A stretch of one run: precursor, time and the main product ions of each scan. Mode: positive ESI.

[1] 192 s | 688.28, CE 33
656.44 (7) 526.24 (100) 494.29 (45)

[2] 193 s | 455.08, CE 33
239.01 (100)

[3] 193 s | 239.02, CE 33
225.01 (7) 224.41 (8) 223.08 (10) 221.11 (100) 212.08 (14) 209.17 (12) 207.98 (10) 207.26 (42) 197.15 (25) 195.04 (16) 193.85 (16) 192.18 (22) 179.07 (12) 164.45 (9) 162.85 (9) 121.17 (9) 96.94 (11) 96.12 (11)

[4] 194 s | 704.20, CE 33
686.33 (100) 654.36 (5) 542.27 (21) 524.30 (44) 492.42 (3)

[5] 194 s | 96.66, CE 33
96.83 (100) 68.99 (1)

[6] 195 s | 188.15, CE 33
170.14 (100)

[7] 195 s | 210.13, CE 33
195.41 (8) 193.06 (59) 192.14 (32) 191.19 (30) 182.12 (7) 181.12 (6) 177.98 (100) 176.90 (12) 175.10 (8) 167.06 (10) 163.92 (13) 162.95 (7) 151.13 (6) 149.17 (5) 138.91 (6) 136.11 (4) 135.02 (12) 134.12 (13)

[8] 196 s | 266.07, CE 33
230.98 (100)

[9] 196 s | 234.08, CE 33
217.12 (100)

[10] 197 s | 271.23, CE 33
254.20 (5) 253.17 (21) 252.19 (15) 238.16 (4) 228.00 (5) 227.11 (50) 226.13 (4) 225.11 (23) 210.25 (5) 209.10 (100) 194.04 (14) 185.04 (5) 181.01 (21) 167.11 (46) 165.12 (4) 148.95 (18) 144.05 (7) 126.96 (55)

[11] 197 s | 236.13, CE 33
218.64 (11) 159.00 (100)

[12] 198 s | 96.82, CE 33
96.88 (100) 68.96 (1)

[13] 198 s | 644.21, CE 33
609.23 (27) 591.37 (43) 447.18 (21) 429.41 (100) 285.28 (32)

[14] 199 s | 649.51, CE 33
488.38 (22) 487.31 (100) 421.39 (4) 365.30 (4)

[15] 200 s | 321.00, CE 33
302.92 (22) 182.05 (100)

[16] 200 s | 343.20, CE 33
326.11 (9) 325.16 (28) 324.50 (4) 282.07 (5) 281.12 (34) 225.20 (3) 208.17 (9) 207.05 (100) 206.06 (27) 205.16 (5) 204.08 (32) 160.19 (4)

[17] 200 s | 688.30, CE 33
656.27 (29) 526.24 (100) 494.23 (79)

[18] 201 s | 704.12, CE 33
686.31 (100) 654.34 (5) 542.14 (8) 524.36 (39) 523.64 (4)

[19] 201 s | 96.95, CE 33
96.84 (100) 69.04 (1) 54.99 (1)

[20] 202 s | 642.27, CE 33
624.93 (15) 607.31 (82) 462.97 (55) 462.06 (6) 445.35 (100) 427.47 (6) 301.10 (13) 283.19 (56) 209.12 (4)

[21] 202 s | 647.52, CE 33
486.36 (21) 485.36 (100) 421.40 (4) 365.23 (3) 323.35 (5)

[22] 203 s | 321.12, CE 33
302.96 (13) 182.11 (100) 164.05 (4)

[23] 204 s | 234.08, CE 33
217.11 (100)

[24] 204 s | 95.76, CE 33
95.90 (100) 94.85 (63)

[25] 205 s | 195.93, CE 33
181.73 (4) 179.04 (3) 178.10 (6) 177.10 (29) 163.92 (100) 163.11 (15)

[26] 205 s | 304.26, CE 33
286.97 (100) 286.35 (28) 285.23 (6) 199.19 (19) 163.87 (5)

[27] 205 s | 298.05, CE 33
280.98 (54) 280.22 (22) 279.22 (6) 263.04 (100) 165.07 (12)

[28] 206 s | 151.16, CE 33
151.10 (26) 123.98 (37) 122.99 (100)

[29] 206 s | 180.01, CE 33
163.04 (100) 162.24 (18) 161.13 (10) 151.02 (5) 148.04 (8) 147.03 (5) 134.93 (5) 134.00 (29) 132.98 (44) 131.90 (11)

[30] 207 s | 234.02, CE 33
217.04 (100) 151.11 (5)

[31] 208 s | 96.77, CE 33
96.85 (100) 95.89 (91)

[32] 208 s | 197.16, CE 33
179.01 (100) 163.94 (9) 161.03 (11) 135.06 (56) 106.98 (3)

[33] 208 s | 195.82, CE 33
181.95 (4) 179.14 (3) 178.10 (6) 177.08 (7) 163.92 (100) 163.01 (16)

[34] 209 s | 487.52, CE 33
355.15 (3) 326.20 (14) 325.28 (100) 307.30 (6) 259.16 (17) 251.25 (9) 203.20 (6)

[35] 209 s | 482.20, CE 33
465.02 (4) 447.17 (71) 429.44 (100) 285.33 (74)

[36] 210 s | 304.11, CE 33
286.92 (100) 286.28 (19) 285.05 (4) 199.09 (23)

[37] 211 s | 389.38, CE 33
372.32 (40) 371.39 (75) 370.49 (8) 344.27 (9) 343.30 (15) 326.31 (23) 325.26 (49) 314.43 (34) 313.35 (100) 312.44 (8)

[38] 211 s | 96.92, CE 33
96.97 (100) 68.81 (1)

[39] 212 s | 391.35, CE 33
373.43 (21) 372.34 (100) 345.33 (4) 344.34 (16) 343.49 (5) 327.38 (9) 326.40 (41) 325.44 (8) 315.28 (12) 314.26 (77) 313.31 (28) 279.12 (4) 167.06 (3) 149.07 (15)

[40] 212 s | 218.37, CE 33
201.21 (15) 200.16 (100) 174.26 (6) 106.03 (22) 101.90 (15) 87.94 (22) 69.87 (5)

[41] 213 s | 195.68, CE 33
181.79 (4) 178.12 (6) 177.12 (7) 163.86 (100) 162.92 (21)

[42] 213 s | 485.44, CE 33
457.45 (8) 324.33 (15) 323.22 (100) 305.30 (8) 259.18 (10) 249.14 (12)

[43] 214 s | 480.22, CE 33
463.03 (19) 445.24 (100) 301.17 (13) 283.35 (36)

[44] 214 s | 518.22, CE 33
487.48 (26) 486.49 (26) 485.46 (100) 465.02 (4) 355.20 (3) 321.16 (3) 303.23 (19) 285.35 (6) 263.36 (5) 245.15 (14) 227.09 (8)

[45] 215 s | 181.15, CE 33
161.97 (4) 136.12 (4) 135.07 (33) 134.02 (100) 133.01 (56)

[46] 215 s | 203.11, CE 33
185.05 (22) 184.11 (12) 160.08 (8) 158.94 (100) 142.77 (3)

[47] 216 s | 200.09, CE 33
183.12 (6) 182.11 (100)

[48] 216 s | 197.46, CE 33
181.03 (100) 180.04 (6)

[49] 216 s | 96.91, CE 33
96.93 (100) 54.82 (1)

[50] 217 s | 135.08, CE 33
134.93 (100) 88.96 (3)

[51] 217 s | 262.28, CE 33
244.21 (12) 201.30 (13) 200.13 (100) 192.09 (4)

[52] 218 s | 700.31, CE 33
538.33 (100) 506.37 (13)

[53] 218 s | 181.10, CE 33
162.96 (6) 161.99 (3) 135.00 (23) 133.99 (100) 133.02 (63) 132.03 (6)

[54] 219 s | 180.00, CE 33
163.00 (32) 162.03 (8) 160.87 (10) 151.08 (6) 135.03 (12) 134.07 (75) 133.04 (100) 132.01 (34)

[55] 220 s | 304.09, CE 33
286.82 (100) 286.02 (6) 285.30 (9) 199.02 (17)

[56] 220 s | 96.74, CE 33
96.86 (89) 95.88 (100)

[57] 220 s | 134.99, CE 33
134.95 (100) 117.02 (1) 106.91 (1) 89.05 (21)

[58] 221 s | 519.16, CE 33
501.29 (9) 488.36 (3) 487.38 (29) 486.38 (4) 485.27 (6) 357.09 (65) 341.19 (100) 339.11 (35) 327.26 (21) 323.29 (51) 321.20 (17) 291.24 (6) 217.17 (6)

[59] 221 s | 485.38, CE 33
467.46 (3) 466.44 (3) 457.48 (11) 324.32 (14) 323.29 (100) 259.12 (3)

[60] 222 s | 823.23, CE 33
805.35 (12) 804.54 (5) 803.50 (4) 791.56 (4) 790.64 (6) 789.68 (4) 661.34 (100) 660.57 (22) 659.50 (28) 658.89 (6) 643.39 (54) 629.43 (26) 628.36 (7) 627.27 (10) 585.19 (3) 519.28 (4) 357.12 (5)

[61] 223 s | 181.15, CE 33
163.06 (17) 162.02 (5) 148.91 (3) 135.01 (27) 134.02 (100) 133.01 (69) 132.13 (8)

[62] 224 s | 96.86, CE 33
97.02 (100) 68.92 (1)

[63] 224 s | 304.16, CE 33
286.91 (91) 286.20 (21) 285.30 (6) 257.23 (3) 218.17 (19) 200.19 (100) 199.13 (19) 172.01 (6)

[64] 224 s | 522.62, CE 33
505.43 (22) 504.49 (45) 503.42 (20) 458.38 (4) 457.35 (4) 331.25 (7) 330.30 (21) 329.26 (100) 328.43 (12) 325.30 (4) 324.24 (4) 313.31 (4) 227.25 (5) 193.13 (6) 192.03 (15)

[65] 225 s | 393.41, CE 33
375.14 (40) 373.93 (16) 354.88 (17) 334.33 (15) 333.11 (30) 303.34 (20) 280.06 (26) 279.15 (15) 273.28 (53) 261.09 (15) 231.22 (73) 227.22 (29) 213.13 (37) 203.03 (100) 200.98 (30) 185.08 (56) 149.94 (52) 149.02 (73)

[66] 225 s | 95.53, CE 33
95.86 (100) 94.86 (64)

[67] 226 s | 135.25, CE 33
135.12 (100) 117.05 (2) 106.97 (3) 88.94 (57)

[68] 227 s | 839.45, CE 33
821.34 (100) 820.67 (15) 802.58 (5) 789.61 (8) 788.68 (5) 677.31 (6) 659.40 (36) 627.49 (5) 554.20 (3)

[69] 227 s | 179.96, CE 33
162.95 (69) 162.02 (10) 160.96 (7) 150.96 (9) 147.99 (5) 146.92 (3) 135.12 (6) 134.07 (57) 133.08 (100) 131.94 (33)

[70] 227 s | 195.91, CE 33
181.75 (6) 179.02 (4) 178.06 (7) 177.11 (8) 164.07 (100) 163.26 (36)

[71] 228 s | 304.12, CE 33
286.74 (100) 285.22 (5) 271.09 (3) 200.12 (4) 199.05 (20)

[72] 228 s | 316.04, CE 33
299.22 (100) 298.59 (43) 297.33 (5) 284.24 (4) 283.08 (3) 271.18 (4)

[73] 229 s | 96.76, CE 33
96.88 (100) 95.90 (98)

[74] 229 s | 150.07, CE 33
150.07 (100) 148.07 (1) 133.05 (3) 131.99 (21) 130.95 (18) 130.02 (2) 122.99 (10) 121.89 (5) 116.88 (1)

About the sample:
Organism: Nicotiana tabacum
Method: LC-MS positive ion mode, Thermo LTQ
Material: leaf
Strain: White Burley
Project: M-CMV infected Nicotiana tabacum
Accession: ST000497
